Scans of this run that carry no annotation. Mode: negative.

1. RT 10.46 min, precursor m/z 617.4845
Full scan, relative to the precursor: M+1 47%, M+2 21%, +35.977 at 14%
peak_mz = 617.4781 603.4521 602.4538 602.4382 601.4530 534.3690 532.3739 531.3724 364.1807 363.1874
Relative intensity = 26 16 38 26 100 10 38 88 10 85

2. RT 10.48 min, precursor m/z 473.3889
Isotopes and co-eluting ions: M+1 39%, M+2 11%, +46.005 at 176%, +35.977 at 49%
peak_mz = 473.3857 457.3525 387.2717 219.0865
Relative intensity = 100 15 9 14

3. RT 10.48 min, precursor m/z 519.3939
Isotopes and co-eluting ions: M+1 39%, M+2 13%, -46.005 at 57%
peak_mz = 475.3874 474.3888 473.3873 377.1976 219.0853
Relative intensity = 13 40 100 5 6

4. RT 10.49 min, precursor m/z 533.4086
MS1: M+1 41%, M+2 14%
peak_mz = 475.3900 474.3890 473.3864
Relative intensity = 9 39 100

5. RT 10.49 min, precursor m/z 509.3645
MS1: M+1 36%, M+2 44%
peak_mz = 138.0551
Relative intensity = 100

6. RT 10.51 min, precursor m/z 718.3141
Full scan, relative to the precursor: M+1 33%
peak_mz = 312.2912 126.9047
Relative intensity = 100 18

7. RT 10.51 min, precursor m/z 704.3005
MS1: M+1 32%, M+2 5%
peak_mz = 644.5710 643.5881 642.5747 641.5791 118.9934
Relative intensity = 27 51 100 17 10

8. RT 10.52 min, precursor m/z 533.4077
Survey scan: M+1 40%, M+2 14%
peak_mz = 475.3886 474.3897 473.3857
Relative intensity = 9 37 100

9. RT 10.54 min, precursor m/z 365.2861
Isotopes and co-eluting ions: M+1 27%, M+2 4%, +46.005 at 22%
peak_mz = 365.2874 307.1953 306.2020 305.1960 289.1674 283.2658 219.0856
Relative intensity = 100 7 6 49 12 7 11

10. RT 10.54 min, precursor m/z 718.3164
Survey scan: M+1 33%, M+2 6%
peak_mz = 716.5916 716.5108 313.2955 312.2921 126.9063
Relative intensity = 11 10 24 100 14

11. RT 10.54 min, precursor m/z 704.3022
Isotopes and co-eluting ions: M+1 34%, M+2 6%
peak_mz = 644.5757 644.5068 643.5782 642.5786 641.5684
Relative intensity = 16 10 23 100 11

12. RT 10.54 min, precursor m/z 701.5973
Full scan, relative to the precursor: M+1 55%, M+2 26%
peak_mz = 699.4220 643.5781 642.5777 641.5748 312.2919
Relative intensity = 5 16 42 100 8

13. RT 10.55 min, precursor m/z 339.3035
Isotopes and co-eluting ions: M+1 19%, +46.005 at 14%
peak_mz = 242.2219
Relative intensity = 100

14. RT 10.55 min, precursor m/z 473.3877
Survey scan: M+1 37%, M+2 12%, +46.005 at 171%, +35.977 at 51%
peak_mz = 473.3877 457.3563 219.0900 126.9055
Relative intensity = 100 9 13 5

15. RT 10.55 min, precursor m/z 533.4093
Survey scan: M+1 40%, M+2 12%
peak_mz = 475.3874 474.3882 473.3865
Relative intensity = 7 40 100

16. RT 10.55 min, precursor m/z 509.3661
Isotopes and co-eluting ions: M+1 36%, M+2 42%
peak_mz = 509.2622
Relative intensity = 100

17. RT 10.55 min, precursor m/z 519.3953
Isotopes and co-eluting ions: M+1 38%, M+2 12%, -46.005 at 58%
peak_mz = 475.3803 474.4151 474.3916 473.3869 454.0465
Relative intensity = 10 6 33 100 11

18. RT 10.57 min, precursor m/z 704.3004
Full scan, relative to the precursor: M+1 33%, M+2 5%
peak_mz = 702.5385 657.5406 644.5789 643.5732 642.5784 641.5681 312.2935 255.2320 228.8341
Relative intensity = 7 11 7 32 100 10 9 9 8

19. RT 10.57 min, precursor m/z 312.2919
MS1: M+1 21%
peak_mz = 312.2917
Relative intensity = 100

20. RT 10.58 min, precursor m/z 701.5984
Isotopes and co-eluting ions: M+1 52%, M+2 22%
peak_mz = 643.5760 642.5756 641.5739 126.9063
Relative intensity = 12 39 100 6

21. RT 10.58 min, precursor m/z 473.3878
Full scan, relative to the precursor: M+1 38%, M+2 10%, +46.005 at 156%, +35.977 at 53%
peak_mz = 473.3848 458.3571 457.3560 387.2746 219.0897
Relative intensity = 100 7 11 8 11

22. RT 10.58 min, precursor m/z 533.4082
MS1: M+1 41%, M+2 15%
peak_mz = 475.3872 474.3880 473.3860
Relative intensity = 7 34 100

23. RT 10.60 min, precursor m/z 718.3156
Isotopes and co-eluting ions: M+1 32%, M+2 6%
peak_mz = 313.2957 312.2911 126.9050
Relative intensity = 18 100 4

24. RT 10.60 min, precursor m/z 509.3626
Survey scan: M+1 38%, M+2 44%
peak_mz = 381.1773
Relative intensity = 100

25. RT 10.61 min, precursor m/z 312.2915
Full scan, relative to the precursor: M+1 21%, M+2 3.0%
peak_mz = 312.2876 264.2660
Relative intensity = 100 51

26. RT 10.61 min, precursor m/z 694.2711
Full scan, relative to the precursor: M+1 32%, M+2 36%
peak_mz = 218.8321
Relative intensity = 100

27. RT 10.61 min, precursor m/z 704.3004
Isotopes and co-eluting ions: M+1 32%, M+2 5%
peak_mz = 702.5498 645.5799 644.5745 643.5762 642.5778 641.5780 641.5656 312.2929 126.9062
Relative intensity = 8 11 21 38 100 11 9 36 10

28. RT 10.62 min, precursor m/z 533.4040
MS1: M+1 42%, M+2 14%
peak_mz = 475.3902 474.3868 473.3863
Relative intensity = 5 32 100

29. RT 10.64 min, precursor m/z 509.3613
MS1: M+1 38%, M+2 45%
peak_mz = 363.1824
Relative intensity = 100

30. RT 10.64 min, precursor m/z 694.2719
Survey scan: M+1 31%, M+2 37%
peak_mz = 365.2815
Relative intensity = 100

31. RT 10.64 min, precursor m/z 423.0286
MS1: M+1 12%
peak_mz = 365.2827
Relative intensity = 100

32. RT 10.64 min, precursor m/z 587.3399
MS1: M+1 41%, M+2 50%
peak_mz = 535.3561 534.3618 534.3459 533.3549 255.2318 112.9850
Relative intensity = 26 43 25 100 37 64

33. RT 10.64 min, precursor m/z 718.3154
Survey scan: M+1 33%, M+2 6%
peak_mz = 578.2654 313.2952 312.2923
Relative intensity = 5 13 100

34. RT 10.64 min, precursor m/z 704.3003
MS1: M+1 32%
peak_mz = 644.5723 643.5798 642.5765 641.5788 578.2695 312.2921 312.2820 241.2218
Relative intensity = 24 44 100 28 10 40 18 11

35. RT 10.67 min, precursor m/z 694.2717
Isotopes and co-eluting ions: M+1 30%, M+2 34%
peak_mz = 365.2874 127.1864
Relative intensity = 100 91

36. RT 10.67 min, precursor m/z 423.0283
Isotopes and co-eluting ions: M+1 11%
peak_mz = 365.2873
Relative intensity = 100

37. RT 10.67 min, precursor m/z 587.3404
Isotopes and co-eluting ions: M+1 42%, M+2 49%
peak_mz = 534.3525 533.3513 256.2359 112.9851
Relative intensity = 29 100 19 46

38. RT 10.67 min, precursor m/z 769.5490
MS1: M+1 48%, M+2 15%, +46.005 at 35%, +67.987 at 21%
peak_mz = 769.5500 126.9054
Relative intensity = 66 100

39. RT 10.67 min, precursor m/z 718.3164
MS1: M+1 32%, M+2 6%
peak_mz = 313.2953 312.2915
Relative intensity = 21 100

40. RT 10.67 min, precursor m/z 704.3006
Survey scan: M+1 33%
peak_mz = 645.5812 644.5768 643.5801 642.5773 641.5718 313.2878 312.2932 298.2767 255.2306 253.2164
Relative intensity = 6 14 42 100 23 12 47 9 8 6

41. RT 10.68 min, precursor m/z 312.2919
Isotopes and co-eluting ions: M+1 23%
peak_mz = 312.2938 264.2729
Relative intensity = 100 65

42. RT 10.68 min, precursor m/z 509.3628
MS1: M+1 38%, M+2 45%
peak_mz = 363.1859
Relative intensity = 100

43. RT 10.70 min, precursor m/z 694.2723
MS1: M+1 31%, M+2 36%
peak_mz = 365.2829 216.8329 126.9053
Relative intensity = 57 62 100

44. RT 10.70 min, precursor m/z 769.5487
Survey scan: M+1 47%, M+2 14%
peak_mz = 769.5497 293.1805 281.2488 175.0262 126.9056 113.0233
Relative intensity = 100 5 4 3 33 6

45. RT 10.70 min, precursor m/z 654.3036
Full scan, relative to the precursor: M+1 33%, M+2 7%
peak_mz = 112.9859
Relative intensity = 100

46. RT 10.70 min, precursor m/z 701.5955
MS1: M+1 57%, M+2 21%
peak_mz = 643.5735 642.5771 641.6552 641.5737 368.2438 312.2934 304.9928
Relative intensity = 26 65 5 100 5 9 5

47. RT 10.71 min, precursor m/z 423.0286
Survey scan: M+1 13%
peak_mz = 365.2868
Relative intensity = 100

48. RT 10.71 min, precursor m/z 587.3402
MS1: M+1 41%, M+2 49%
peak_mz = 542.0934 534.3539 533.3499 425.1375 408.8102 255.2330 112.9860
Relative intensity = 11 21 100 11 14 26 61

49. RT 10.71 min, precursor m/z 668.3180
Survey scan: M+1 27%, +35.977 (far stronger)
peak_mz = 620.4799 533.3424 281.2476
Relative intensity = 83 93 100

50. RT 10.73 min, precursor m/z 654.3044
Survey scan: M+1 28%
peak_mz = 312.2906 162.9829 118.9926 112.9859
Relative intensity = 7 16 10 100

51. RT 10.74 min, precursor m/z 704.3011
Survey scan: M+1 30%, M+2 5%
peak_mz = 644.5696 643.5764 642.5768 642.5503 641.5742 312.2923
Relative intensity = 23 50 100 17 17 74

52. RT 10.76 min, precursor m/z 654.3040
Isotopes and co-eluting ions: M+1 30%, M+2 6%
peak_mz = 313.2961 312.2926 162.9831 118.9931 112.9861
Relative intensity = 8 45 100 43 33

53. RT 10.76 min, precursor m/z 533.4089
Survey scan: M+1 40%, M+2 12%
peak_mz = 475.3874 474.3886 473.3859
Relative intensity = 7 37 100

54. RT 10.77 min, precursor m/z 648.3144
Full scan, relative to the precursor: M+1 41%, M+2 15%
peak_mz = 190.9886 112.9846 100.0046
Relative intensity = 76 76 100

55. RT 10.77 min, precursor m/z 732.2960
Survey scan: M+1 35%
peak_mz = 677.4594 326.2630 282.3051 282.2774 255.2351
Relative intensity = 40 28 26 100 63

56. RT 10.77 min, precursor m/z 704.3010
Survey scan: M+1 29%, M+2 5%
peak_mz = 644.5785 643.5752 642.5789 641.5744 396.2622 313.2930 312.2933
Relative intensity = 15 54 100 26 7 9 49

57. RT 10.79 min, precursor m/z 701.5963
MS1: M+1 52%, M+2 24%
peak_mz = 643.5806 642.5790 641.5749 640.5933 312.2914
Relative intensity = 19 61 100 4 15

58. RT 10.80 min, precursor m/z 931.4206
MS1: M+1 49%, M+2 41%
peak_mz = 126.9052
Relative intensity = 100

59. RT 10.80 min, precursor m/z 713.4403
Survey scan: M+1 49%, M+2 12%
peak_mz = 713.4379 666.5851 162.9853
Relative intensity = 100 12 14

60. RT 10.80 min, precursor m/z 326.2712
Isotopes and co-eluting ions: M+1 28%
peak_mz = 282.2805
Relative intensity = 100

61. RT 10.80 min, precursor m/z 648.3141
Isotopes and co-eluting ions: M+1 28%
peak_mz = 612.3314 611.3350 126.9055
Relative intensity = 77 100 94

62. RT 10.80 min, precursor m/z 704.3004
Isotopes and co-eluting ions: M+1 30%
peak_mz = 644.5815 643.5790 642.5749 641.5744 313.2956 312.2905
Relative intensity = 16 52 100 16 15 43

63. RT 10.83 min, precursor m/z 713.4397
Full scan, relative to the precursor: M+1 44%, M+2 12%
peak_mz = 713.4369 678.6036 650.3945 311.0703
Relative intensity = 100 13 11 11

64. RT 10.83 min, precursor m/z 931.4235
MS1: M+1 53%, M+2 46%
peak_mz = 126.9052
Relative intensity = 100

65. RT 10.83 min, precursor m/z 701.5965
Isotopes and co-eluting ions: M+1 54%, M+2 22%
peak_mz = 643.5747 642.5759 641.5742 312.2931
Relative intensity = 15 42 100 12

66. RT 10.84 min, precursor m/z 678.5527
peak_mz = 618.4772 126.9046
Relative intensity = 17 100

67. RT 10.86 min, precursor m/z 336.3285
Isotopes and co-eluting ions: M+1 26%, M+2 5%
peak_mz = 336.3281
Relative intensity = 100

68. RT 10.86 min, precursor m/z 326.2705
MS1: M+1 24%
peak_mz = 271.1163
Relative intensity = 100

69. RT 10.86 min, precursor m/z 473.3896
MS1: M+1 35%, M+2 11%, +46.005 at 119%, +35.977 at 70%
peak_mz = 473.3854 457.3601 388.2887 387.2780 219.0880
Relative intensity = 100 11 4 8 23

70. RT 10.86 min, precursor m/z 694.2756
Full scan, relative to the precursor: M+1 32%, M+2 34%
peak_mz = 677.4522 588.9221
Relative intensity = 100 66

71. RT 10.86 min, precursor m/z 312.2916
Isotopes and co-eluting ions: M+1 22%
peak_mz = 312.2933 266.2856 265.2720 264.2701
Relative intensity = 79 15 17 100

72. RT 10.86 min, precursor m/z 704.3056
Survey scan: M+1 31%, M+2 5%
peak_mz = 653.3521 644.5726 643.5759 642.5767 641.5731 365.2849 313.2965 312.2898 256.2656 126.9043
Relative intensity = 12 14 61 100 11 14 17 82 13 11

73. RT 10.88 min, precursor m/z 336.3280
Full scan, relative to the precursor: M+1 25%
peak_mz = 336.3274
Relative intensity = 100

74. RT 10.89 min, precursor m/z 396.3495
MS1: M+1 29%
peak_mz = 336.3293
Relative intensity = 100

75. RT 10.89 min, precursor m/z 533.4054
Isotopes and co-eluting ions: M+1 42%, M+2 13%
peak_mz = 475.3865 474.3883 473.3856
Relative intensity = 8 37 100

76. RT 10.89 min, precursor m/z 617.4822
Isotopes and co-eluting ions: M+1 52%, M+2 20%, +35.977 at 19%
peak_mz = 617.4858 603.4615 603.4383 602.4541 601.4543 533.3672 532.3782 531.3748 364.1866 363.1855
Relative intensity = 20 12 10 47 79 20 35 100 21 79

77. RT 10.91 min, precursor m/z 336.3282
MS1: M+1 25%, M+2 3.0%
peak_mz = 336.3278 241.2153
Relative intensity = 100 3

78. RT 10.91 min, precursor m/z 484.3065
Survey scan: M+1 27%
peak_mz = 312.2934
Relative intensity = 100

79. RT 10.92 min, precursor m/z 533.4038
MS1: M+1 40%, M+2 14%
peak_mz = 475.3914 474.3895 473.3865
Relative intensity = 5 32 100

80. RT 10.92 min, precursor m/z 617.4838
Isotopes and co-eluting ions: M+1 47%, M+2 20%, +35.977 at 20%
peak_mz = 617.4844 603.4644 602.4561 601.4526 532.3757 531.3735 364.1868 363.1864
Relative intensity = 26 10 52 85 41 100 34 81

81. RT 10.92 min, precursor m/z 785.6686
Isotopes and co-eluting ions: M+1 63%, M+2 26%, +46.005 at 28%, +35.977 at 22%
peak_mz = 785.6702 769.6475 532.3727 531.3716 255.2336 253.2141 126.9060
Relative intensity = 100 12 26 28 10 12 24

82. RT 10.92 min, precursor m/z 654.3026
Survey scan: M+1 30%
peak_mz = 485.3090 484.3068 313.2941 312.2910 189.0181 171.0081 162.9829 145.0289 118.9929
Relative intensity = 10 38 15 100 19 8 6 14 4

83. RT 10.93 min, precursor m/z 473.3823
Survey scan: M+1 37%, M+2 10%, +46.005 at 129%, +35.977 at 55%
peak_mz = 473.3862 457.3542 387.2793 219.0868
Relative intensity = 100 14 6 7

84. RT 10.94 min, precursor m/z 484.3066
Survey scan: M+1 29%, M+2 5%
peak_mz = 313.2973
Relative intensity = 100

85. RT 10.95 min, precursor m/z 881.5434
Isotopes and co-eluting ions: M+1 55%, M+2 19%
peak_mz = 538.3079 537.3110 302.2202 301.2193 126.9048
Relative intensity = 6 12 19 100 6

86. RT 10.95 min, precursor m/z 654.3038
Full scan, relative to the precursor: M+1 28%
peak_mz = 485.3111 484.3060 313.2957 312.2908 189.0179 171.0086 162.9825 145.0286
Relative intensity = 9 34 18 100 16 7 4 9

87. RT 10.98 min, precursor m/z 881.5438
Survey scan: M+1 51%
peak_mz = 538.3096 537.3066 302.2225 301.2187 126.9056
Relative intensity = 4 7 27 100 16

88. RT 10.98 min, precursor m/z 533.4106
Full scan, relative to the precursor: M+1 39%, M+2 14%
peak_mz = 475.3860 474.3880 473.3859
Relative intensity = 10 40 100

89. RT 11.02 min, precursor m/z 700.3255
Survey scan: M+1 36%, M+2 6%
peak_mz = 642.5764 641.5743 312.2907
Relative intensity = 29 100 6

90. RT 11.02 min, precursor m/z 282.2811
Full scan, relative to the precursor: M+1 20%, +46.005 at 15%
peak_mz = 282.2511 281.2462
Relative intensity = 100 83

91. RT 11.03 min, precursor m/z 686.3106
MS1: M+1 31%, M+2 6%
peak_mz = 642.5772 641.5740 312.2969 296.2574 126.9060 110.0218
Relative intensity = 32 100 13 28 15 14

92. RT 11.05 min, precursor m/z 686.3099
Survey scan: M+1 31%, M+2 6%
peak_mz = 642.5789 641.5773 534.3470 313.2940 312.2933 296.2633
Relative intensity = 38 100 12 15 16 13

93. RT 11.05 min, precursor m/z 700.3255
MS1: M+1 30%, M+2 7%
peak_mz = 642.5797 641.5748 496.2798 313.2953 312.2908
Relative intensity = 29 100 5 9 28

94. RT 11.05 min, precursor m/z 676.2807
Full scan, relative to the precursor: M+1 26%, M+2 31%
peak_mz = 284.2625 126.9056 112.9881
Relative intensity = 99 100 59

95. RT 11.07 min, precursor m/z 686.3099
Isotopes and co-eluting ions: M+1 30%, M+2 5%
peak_mz = 642.5704 641.5757 534.3541 496.2857 456.2630 313.2915 312.2917 296.2600 126.9067
Relative intensity = 22 100 10 13 15 11 45 27 16

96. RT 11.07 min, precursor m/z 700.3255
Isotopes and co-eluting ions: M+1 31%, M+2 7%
peak_mz = 642.5773 641.5745 497.2885 496.2862 476.2765 313.2942 312.2906
Relative intensity = 21 100 4 5 5 8 45

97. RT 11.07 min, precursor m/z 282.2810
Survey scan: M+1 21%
peak_mz = 281.2487
Relative intensity = 100

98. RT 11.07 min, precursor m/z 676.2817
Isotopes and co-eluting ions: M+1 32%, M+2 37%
peak_mz = 126.9052
Relative intensity = 100

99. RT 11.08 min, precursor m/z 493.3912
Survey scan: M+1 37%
peak_mz = 433.2642 363.1848
Relative intensity = 63 100

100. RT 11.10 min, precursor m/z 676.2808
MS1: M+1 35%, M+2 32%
peak_mz = 617.4857 126.9061
Relative intensity = 100 77

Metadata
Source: Asparagopsis taxiformis
Instrument: Bruker timsTOF
Time: Spring
Extract: crude extract
Material: gametophyte thalli
Sampling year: 2023
Sample: fractiontype: Crude; sample source: sample
Data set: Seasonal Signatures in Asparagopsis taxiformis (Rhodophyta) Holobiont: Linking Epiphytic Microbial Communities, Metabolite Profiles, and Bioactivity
